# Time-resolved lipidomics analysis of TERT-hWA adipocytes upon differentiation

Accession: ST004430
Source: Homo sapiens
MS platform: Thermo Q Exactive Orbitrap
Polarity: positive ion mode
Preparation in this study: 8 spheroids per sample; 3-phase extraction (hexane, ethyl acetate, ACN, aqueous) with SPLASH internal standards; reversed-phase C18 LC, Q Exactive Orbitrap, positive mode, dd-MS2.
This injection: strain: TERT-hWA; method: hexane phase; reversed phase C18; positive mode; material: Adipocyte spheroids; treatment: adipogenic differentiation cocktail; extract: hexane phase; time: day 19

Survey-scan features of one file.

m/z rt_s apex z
283.213 1967 6.4e4 -
485.360 1967 3.7e4 -
285.049 1967 3.4e4 -
504.266 1967 2.6e4 -
258.110 1967 2.3e4 -
271.033 1969 2.0e5 -
355.012 1969 8.4e4 -
314.098 1969 5.0e4 -
357.009 1969 3.8e4 -
252.160 1969 3.2e4 -
442.871 1972 9.5e4 -
510.858 1972 7.8e4 -
578.846 1972 6.6e4 -
646.833 1972 5.8e4 -
714.821 1972 4.0e4 -
782.808 1972 3.5e4 -
512.854 1972 3.1e4 -
850.797 1972 2.7e4 -
918.784 1972 2.7e4 -
359.008 1972 2.6e4 -
580.841 1972 2.4e4 -
681.872 1972 2.1e4 -
648.828 1972 2.0e4 -
724.797 1972 2.0e4 -
832.822 1972 2.0e4 -
306.895 1975 9.5e4 -
374.883 1975 6.9e4 -
308.891 1975 4.3e4 -
444.866 1975 3.4e4 -
376.878 1975 2.7e4 -
303.898 1975 2.6e4 -
764.834 1975 2.6e4 -
477.909 1975 2.3e4 -
409.922 1975 2.2e4 -
273.946 1975 2.0e4 -
644.833 1975 1.9e4 -
712.821 1975 1.9e4 -
410.917 1975 1.9e4 -
341.934 1975 1.8e4 -
822.800 1975 1.7e4 -
652.790 1975 1.7e4 -
439.873 1975 1.5e4 -
371.886 1975 1.5e4 -
628.860 1977 4.1e4 -
696.848 1977 3.0e4 -
508.859 1977 2.9e4 -
520.833 1977 2.9e4 -
355.287 1977 2.6e4 -
576.846 1977 2.5e4 -
686.827 1977 2.4e4 -
754.814 1977 2.4e4 -
274.943 1977 2.0e4 -
562.820 1977 2.0e4 -
584.803 1977 1.7e4 -
478.905 1977 1.7e4 -
507.861 1977 1.4e4 -
698.793 1977 1.4e4 -
466.879 1977 1.2e4 -
437.875 1977 1.2e4 -
266.102 1977 1.1e4 -
254.139 1977 9.5e3 -
440.871 1980 3.6e4 -
550.853 1980 3.5e4 -
618.840 1980 3.2e4 -
578.805 1980 3.0e4 -
380.840 1980 2.8e4 -
448.827 1980 2.7e4 -
516.815 1980 2.2e4 -
277.176 1980 2.2e4 -
646.793 1980 2.2e4 -
714.780 1980 1.6e4 -
630.807 1980 1.6e4 -
770.793 1980 1.6e4 -
342.930 1980 1.5e4 -
302.892 1980 1.2e4 -
348.950 1980 1.2e4 -
674.854 1980 1.1e4 -
360.851 1980 9.9e3 -
492.886 1983 7.5e4 -
442.828 1983 6.0e4 -
560.873 1983 5.9e4 -
414.878 1983 4.8e4 1
482.865 1983 4.2e4 -
510.816 1983 4.0e4 -
358.855 1983 3.4e4 -
316.870 1983 2.8e4 -
426.843 1983 2.6e4 -
702.805 1983 2.4e4 -
494.832 1983 2.1e4 -
838.781 1983 1.3e4 -
398.892 1983 1.3e4 -
390.814 1983 1.2e4 -
458.802 1983 1.1e4 -
760.770 1983 9.1e3 -
374.840 1986 7.3e4 -
346.889 1986 6.3e4 1
566.831 1986 4.4e4 -
634.819 1986 2.8e4 -
312.852 1986 2.1e4 -
420.834 1986 1.9e4 -
556.807 1986 1.6e4 -
322.827 1986 1.6e4 -
650.791 1986 1.5e4 -
582.804 1986 1.5e4 -
624.796 1986 1.4e4 -
432.800 1986 1.4e4 -
696.788 1986 1.1e4 -
718.779 1986 1.1e4 -
428.840 1986 8.9e3 -
690.832 1986 8.6e3 -
328.234 1986 8.0e3 -
278.902 1988 6.8e4 1
538.879 1988 2.2e4 -
572.788 1988 2.0e4 -
640.776 1988 1.6e4 -
516.773 1988 1.4e4 -
708.762 1988 1.3e4 -
606.867 1988 1.3e4 -
680.811 1988 1.3e4 -
262.916 1988 1.0e4 -
404.849 1988 1.0e4 -
504.842 1988 1.0e4 -
251.941 1988 9.5e3 -
546.755 1988 9.4e3 -
314.847 1988 9.0e3 -
317.886 1988 8.7e3 -
290.161 1988 8.0e3 -
470.892 1991 2.8e4 -
612.824 1991 1.5e4 -
448.785 1991 1.3e4 -
520.773 1991 1.2e4 -
308.848 1991 1.1e4 -
386.796 1991 1.0e4 -
472.795 1991 8.0e3 -
330.864 1994 3.0e4 -
408.861 1994 1.8e4 -
366.809 1994 9.0e3 -
404.808 1994 6.8e3 -
402.904 1997 3.6e4 1
352.846 1997 3.4e4 -
270.972 1997 2.8e4 -
476.849 1997 2.6e4 1
381.900 1997 1.5e4 -
482.804 1997 1.4e4 -
436.855 1997 1.1e4 -
510.798 1997 8.9e3 -
400.930 1999 1.2e4 -
634.758 1999 1.2e4 -
414.818 1999 9.2e3 -
328.213 1999 9.2e3 -
420.901 1999 8.8e3 -
394.974 1999 8.4e3 -
322.934 1999 8.2e3 -
702.746 1999 7.9e3 -
326.987 2002 1.8e4 -
578.744 2002 1.2e4 -
330.301 2002 7.0e3 -
307.955 2005 1.5e4 -
300.025 2005 1.3e4 -
618.776 2005 9.4e3 -
258.930 2008 1.2e4 -
584.700 2008 1.1e4 -
368.866 2008 1.0e4 -
341.979 2008 9.5e3 -
341.862 2008 9.0e3 -
348.837 2008 8.9e3 -
313.911 2008 7.7e3 -
356.193 2010 8.1e3 -
341.905 2010 7.7e3 -
337.891 2010 7.5e3 -
538.165 2010 7.3e3 -
610.186 2013 8.1e3 -
283.867 2013 8.0e3 -
257.035 2013 6.6e3 -
491.812 2016 1.1e4 -
538.818 2016 1.0e4 -
373.969 2016 9.6e3 -
464.875 2016 8.6e3 -
384.917 2016 7.2e3 -
525.865 2018 9.8e3 -
268.192 2018 8.5e3 -
253.121 2018 6.9e3 -
456.944 2018 6.8e3 -
311.974 2021 8.7e3 -
432.239 2021 7.7e3 -
298.223 2021 7.5e3 -
403.833 2024 1.3e4 -
351.987 2024 7.3e3 -
380.265 2027 7.9e3 -
556.742 2027 6.9e3 -
268.200 2027 6.6e3 -
399.348 2027 6.5e3 -
496.770 2029 1.0e4 -
463.891 2029 1.0e4 -
316.176 2029 8.0e3 -
376.986 2029 7.9e3 -
391.920 2029 7.4e3 -
436.879 2032 1.5e4 -
348.933 2032 1.2e4 -
264.181 2032 9.6e3 -
298.064 2032 8.9e3 -
338.233 2032 8.6e3 -
342.265 2032 7.9e3 -
376.821 2035 1.2e4 -
606.806 2035 8.7e3 -
384.296 2035 8.7e3 -
420.261 2035 7.4e3 -
348.920 2037 1.3e4 -
282.243 2037 9.0e3 -
274.238 2037 8.5e3 -
436.759 2040 9.1e3 -
432.880 2040 8.4e3 -
453.891 2043 7.7e3 -
690.770 2043 7.4e3 -
616.827 2045 9.1e3 -
394.831 2045 8.8e3 -
582.743 2045 8.4e3 -
408.261 2045 7.6e3 -
370.916 2048 1.2e4 -
622.784 2048 1.0e4 -
330.192 2048 8.7e3 -
257.933 2048 8.7e3 -
543.844 2048 8.4e3 -
578.745 2054 8.9e3 -
484.895 2054 8.7e3 -
562.759 2054 7.5e3 -
267.232 2054 7.5e3 -
480.852 2056 1.3e4 -
280.191 2056 9.2e3 -
268.192 2056 8.1e3 -
298.064 2056 7.3e3 -
277.217 2059 9.1e3 -
462.883 2059 8.5e3 -
389.168 2059 8.1e3 -
535.337 2062 1.1e4 -
293.211 2062 9.7e3 -
384.833 2062 8.4e3 -
546.752 2062 7.9e3 -
370.819 2065 1.0e4 -
330.192 2067 1.1e4 -
347.899 2070 7.3e3 -
340.250 2073 8.1e3 -
374.255 2075 9.7e3 -
254.176 2075 8.5e3 -
610.186 2075 7.3e3 -
388.939 2078 9.6e3 -
296.186 2081 7.5e3 -
331.975 2084 1.1e4 -
287.201 2086 8.3e3 -
644.774 2089 1.1e4 -
